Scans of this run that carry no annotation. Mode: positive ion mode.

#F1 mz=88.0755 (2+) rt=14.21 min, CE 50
1. 88.0755|100
2. 70.0651|49
3. 43.0178|18
4. 80.3704|8
5. 70.7548|7
6. 95.2749|7

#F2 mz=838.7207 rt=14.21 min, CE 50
1. 110.0713|100
2. 114.8465|50
3. 611.5350|49
4. 532.1747|48
5. 292.0186|47
6. 125.9567|44
7. 218.7787|42

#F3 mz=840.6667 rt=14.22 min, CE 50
1. 767.4449|100
2. 772.4265|60
3. 553.3139|49
4. 655.3549|48
5. 801.4374|44
6. 654.3633|42
7. 679.3431|42
8. 407.2079|42

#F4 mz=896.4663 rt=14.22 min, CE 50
1. 680.3344|100
2. 679.3557|96
3. 815.3983|91
4. 437.9141|74

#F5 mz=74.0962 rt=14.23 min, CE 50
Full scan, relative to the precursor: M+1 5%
1. 74.0963|100
2. 46.0650|10

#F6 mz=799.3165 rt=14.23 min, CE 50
1. 525.3054|100
2. 539.4915|98
3. 626.7281|95
4. 613.2924|90
5. 501.5186|88
6. 563.4240|87
7. 472.8156|87
8. 473.4357|82
9. 444.7912|82
10. 473.9233|81
11. 768.0061|76
12. 632.6971|74
13. 657.7900|74
14. 645.7433|72
15. 435.9721|72
16. 549.3168|69
17. 452.2951|68
18. 402.3802|67

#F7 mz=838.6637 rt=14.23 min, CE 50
1. 415.0379|100
2. 491.6542|99
3. 509.6368|97
4. 836.5600|94
5. 409.3269|90
6. 746.0289|90
7. 508.6292|88
8. 681.8644|88
9. 624.6307|85
10. 570.6037|85
11. 777.5716|84
12. 480.9096|82
13. 545.7455|78
14. 643.1617|78
15. 762.9720|78
16. 410.8177|75
17. 487.3560|75
18. 644.5033|74

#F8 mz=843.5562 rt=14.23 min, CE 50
1. 772.4331|100

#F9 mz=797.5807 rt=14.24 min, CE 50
1. 767.4458|100
2. 654.3592|91
3. 637.3342|52
4. 777.3950|51
5. 457.2527|46

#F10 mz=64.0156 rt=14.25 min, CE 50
1. 52.7191|100
2. 56.7559|99

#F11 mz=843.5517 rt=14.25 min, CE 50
1. 4874.1006|100
2. 4993.2803|95
3. 842.6589|80
4. 2687.3640|77

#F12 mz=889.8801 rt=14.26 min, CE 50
1. 764.4207|100
2. 423.2637|93

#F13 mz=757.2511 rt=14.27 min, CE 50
1. 755.1661|100
2. 654.3622|87
3. 742.6533|68
4. 732.3138|65

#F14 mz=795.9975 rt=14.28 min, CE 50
1. 500.5322|100
2. 428.1783|92

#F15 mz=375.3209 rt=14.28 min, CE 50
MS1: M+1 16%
1. 74.1248|100
2. 103.9856|96
3. 236.9551|94
4. 55.3796|93
5. 120.6057|84
6. 77.3230|83

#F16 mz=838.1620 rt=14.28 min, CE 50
1. 748.6591|100
2. 799.6307|84
3. 450.1955|84
4. 169.2122|82
5. 218.8288|79

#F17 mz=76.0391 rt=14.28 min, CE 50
1. 76.0392|100
2. 70.7450|50
3. 53.7583|47

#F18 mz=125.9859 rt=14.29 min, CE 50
1. 108.0445|100
2. 84.9598|56
3. 106.2636|25
4. 98.1807|25
5. 76.5783|25

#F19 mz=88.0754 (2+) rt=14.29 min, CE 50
1. 88.0754|100
2. 70.0651|59
3. 43.0177|19
4. 76.5807|9
5. 50.7830|8
6. 74.0305|8
7. 76.1592|8
8. 62.9573|7
9. 53.5216|7
10. 104.1205|7
11. 72.2644|7
12. 78.4798|7
13. 58.4986|7

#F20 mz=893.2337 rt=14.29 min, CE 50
1. 831.4612|100
2. 582.6335|85
3. 490.2853|81
4. 686.6938|77

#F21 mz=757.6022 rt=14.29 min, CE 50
1. 654.3602|100
2. 754.3604|96
3. 754.2032|77

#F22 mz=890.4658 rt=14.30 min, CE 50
1. 767.4359|100
2. 654.3603|88
3. 553.3115|74
4. 820.4875|61
5. 866.5081|51
6. 768.4421|49
7. 524.2484|41
8. 400.1636|35
9. 749.4406|34
10. 476.2600|32
11. 466.2764|31
12. 772.9256|30
13. 653.3485|30
14. 554.2960|30
15. 637.3259|29
16. 726.3802|27
17. 773.4166|26
18. 467.1890|25

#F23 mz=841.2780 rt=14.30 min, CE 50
1. 654.3607|100
2. 767.4441|93
3. 553.3094|52
4. 772.4310|49
5. 768.4445|48
6. 637.3350|48
7. 749.4426|45
8. 467.1870|43
9. 655.3619|38
10. 656.3672|38
11. 813.4424|37
12. 693.3832|36
13. 466.2768|35
14. 445.2097|32
15. 538.2292|30
16. 803.9637|30
17. 726.3825|29
18. 772.9290|28

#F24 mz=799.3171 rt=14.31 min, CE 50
1. 728.3644|100
2. 453.7223|98
3. 447.2231|86
4. 706.3578|85
5. 694.8756|83
6. 623.1898|83
7. 488.8467|81
8. 726.1656|78
9. 457.8454|74
10. 458.2373|72
11. 625.4984|67

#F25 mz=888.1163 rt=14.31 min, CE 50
1. 626.3693|100
2. 655.5316|96
3. 537.2140|94

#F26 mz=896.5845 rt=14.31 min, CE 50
1. 767.4322|100
2. 836.8105|84

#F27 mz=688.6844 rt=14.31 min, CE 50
1. 110.0713|100
2. 84.0806|61
3. 86.0964|54
4. 568.1888|36
5. 129.1021|33
6. 220.1922|30

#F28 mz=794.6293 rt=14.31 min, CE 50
1. 720.8930|100
2. 354.7729|83
3. 110.0702|83
4. 143.0058|79
5. 151.1428|79
6. 435.2370|79
7. 311.2110|78
8. 650.9275|77
9. 706.2106|77
10. 255.2177|76
11. 191.9885|76
12. 208.7537|75
13. 125.0723|75
14. 100.8960|74
15. 355.0466|74
16. 440.6700|74
17. 464.4955|72
18. 483.8600|72

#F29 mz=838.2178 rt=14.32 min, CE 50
1. 503.4496|100

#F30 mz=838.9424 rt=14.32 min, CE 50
1. 110.0713|100
2. 610.6359|48
3. 220.7744|42
4. 178.8030|42

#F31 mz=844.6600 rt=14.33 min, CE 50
1. 2111.1624|100
2. 3861.2449|95
3. 2595.3296|89
4. 1153.5492|80

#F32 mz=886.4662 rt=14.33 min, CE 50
1. 110.0714|100
2. 120.0810|51
3. 129.1030|48
4. 136.0761|40
5. 427.8712|32
6. 427.7954|27

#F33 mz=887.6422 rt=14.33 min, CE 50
1. 110.0712|100
2. 134.9982|50
3. 354.8611|46
4. 173.1526|46
5. 129.1023|45
6. 230.2289|39
7. 231.1378|38
8. 112.1254|36

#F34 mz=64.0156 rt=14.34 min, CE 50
1. 61.1876|100

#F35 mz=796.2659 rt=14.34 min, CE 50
1. 780.1781|100

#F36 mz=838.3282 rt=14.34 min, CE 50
1. 541.9406|100
2. 526.3524|99

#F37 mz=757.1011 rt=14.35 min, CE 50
1. 654.3578|100

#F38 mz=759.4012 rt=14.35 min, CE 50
1. 656.5107|100
2. 694.2605|92
3. 430.8403|88
4. 402.7446|86
5. 522.7183|86
6. 538.2291|86
7. 718.8405|83
8. 425.3439|82
9. 400.0343|82
10. 736.3253|81
11. 740.9202|79
12. 522.2648|77
13. 601.9269|77
14. 606.2866|75
15. 503.7629|74
16. 414.5630|74
17. 649.3315|73
18. 538.5770|71

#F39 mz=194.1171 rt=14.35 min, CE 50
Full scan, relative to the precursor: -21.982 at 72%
1. 135.0442|100
2. 194.1170|56
3. 107.0495|28
4. 58.0652|25
5. 141.9026|11

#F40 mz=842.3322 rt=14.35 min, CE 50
1. 842.3417|100
2. 830.8506|86
3. 697.7831|81

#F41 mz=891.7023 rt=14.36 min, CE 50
1. 767.4440|100
2. 654.3634|86
3. 773.2776|78
4. 595.8069|72

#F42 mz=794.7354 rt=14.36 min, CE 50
1. 228.4169|100
2. 116.2430|88
3. 183.1784|78
4. 375.9904|74
5. 109.8053|71
6. 145.3207|67
7. 156.6599|62

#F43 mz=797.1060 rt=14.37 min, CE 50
1. 654.3599|100
2. 767.4401|80
3. 553.3030|50
4. 655.3648|43
5. 768.4465|40
6. 538.2260|38
7. 445.2128|36
8. 749.4472|36
9. 554.3115|34
10. 645.3326|30
11. 524.2467|30
12. 684.9031|29
13. 513.2660|29

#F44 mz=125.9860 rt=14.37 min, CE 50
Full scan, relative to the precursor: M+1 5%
1. 108.0445|100
2. 84.9598|56
3. 76.0391|28
4. 68.9272|27

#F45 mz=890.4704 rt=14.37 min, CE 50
1. 654.3563|100
2. 767.4422|83
3. 768.4458|41
4. 866.5062|41
5. 655.3632|37
6. 772.4088|37
7. 553.3046|35
8. 637.3312|32
9. 726.3827|30
10. 466.2758|29
11. 831.4368|29
12. 772.9252|29
13. 467.1888|29
14. 693.3829|28
15. 820.4805|28
16. 546.2599|27
17. 795.4328|26
18. 570.3224|25

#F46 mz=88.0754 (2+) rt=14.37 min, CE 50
1. 88.0755|100
2. 70.0650|57
3. 43.0178|21
4. 115.6720|10
5. 72.9958|10
6. 83.4590|9
7. 60.7351|9
8. 167.6257|9
9. 80.1353|9
10. 154.4703|8

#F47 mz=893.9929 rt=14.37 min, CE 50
1. 582.6699|100
2. 423.1824|79

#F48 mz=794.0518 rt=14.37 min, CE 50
1. 84.0806|100
2. 678.9990|100
3. 117.9234|96
4. 140.1651|81
5. 514.5405|73

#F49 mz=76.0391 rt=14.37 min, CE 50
1. 67.9817|100
2. 76.0392|95
3. 41.5490|94

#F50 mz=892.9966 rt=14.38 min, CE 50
1. 893.0048|100
2. 607.4196|71
3. 524.4283|65

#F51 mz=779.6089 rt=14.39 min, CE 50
1. 84.0808|100
2. 84.0442|68
3. 86.0962|67
4. 586.8673|38
5. 203.9229|36
6. 143.8474|34

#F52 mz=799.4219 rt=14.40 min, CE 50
1. 446.1551|100
2. 579.3274|95
3. 418.3566|91
4. 449.3072|90

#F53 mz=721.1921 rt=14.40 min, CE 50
1. 513.7117|100
2. 479.5812|99
3. 554.5789|97

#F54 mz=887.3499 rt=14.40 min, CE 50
1. 110.0716|100
2. 384.7578|44
3. 160.5518|43
4. 105.1622|38
5. 106.5163|37
6. 191.2822|36

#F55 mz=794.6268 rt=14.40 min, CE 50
1. 460.0061|100
2. 110.0710|90
3. 662.9503|89
4. 245.2585|75
5. 145.9599|72

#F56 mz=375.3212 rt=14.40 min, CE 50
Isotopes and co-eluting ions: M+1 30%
1. 228.4304|100
2. 158.8900|62
3. 292.4892|58
4. 61.1855|56
5. 120.6539|56
6. 70.9379|51

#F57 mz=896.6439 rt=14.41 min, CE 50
1. 2282.1562|100
2. 1943.5787|95

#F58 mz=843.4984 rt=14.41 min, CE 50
1. 623.5989|100
2. 608.1250|88

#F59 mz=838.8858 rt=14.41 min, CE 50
1. 110.0712|100
2. 120.0810|88
3. 750.2446|53
4. 336.3105|43
5. 203.0352|41
6. 596.7684|40

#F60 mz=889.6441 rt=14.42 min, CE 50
1. 885.1133|100
2. 506.5530|71

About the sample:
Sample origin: Homo sapiens (uninfected)
Instrument: Thermo Orbitrap Exploris 240
Health: uninfected
Time: 12 h
Treatment: vehicle (DMSO)
Material: red blood cells
Sample: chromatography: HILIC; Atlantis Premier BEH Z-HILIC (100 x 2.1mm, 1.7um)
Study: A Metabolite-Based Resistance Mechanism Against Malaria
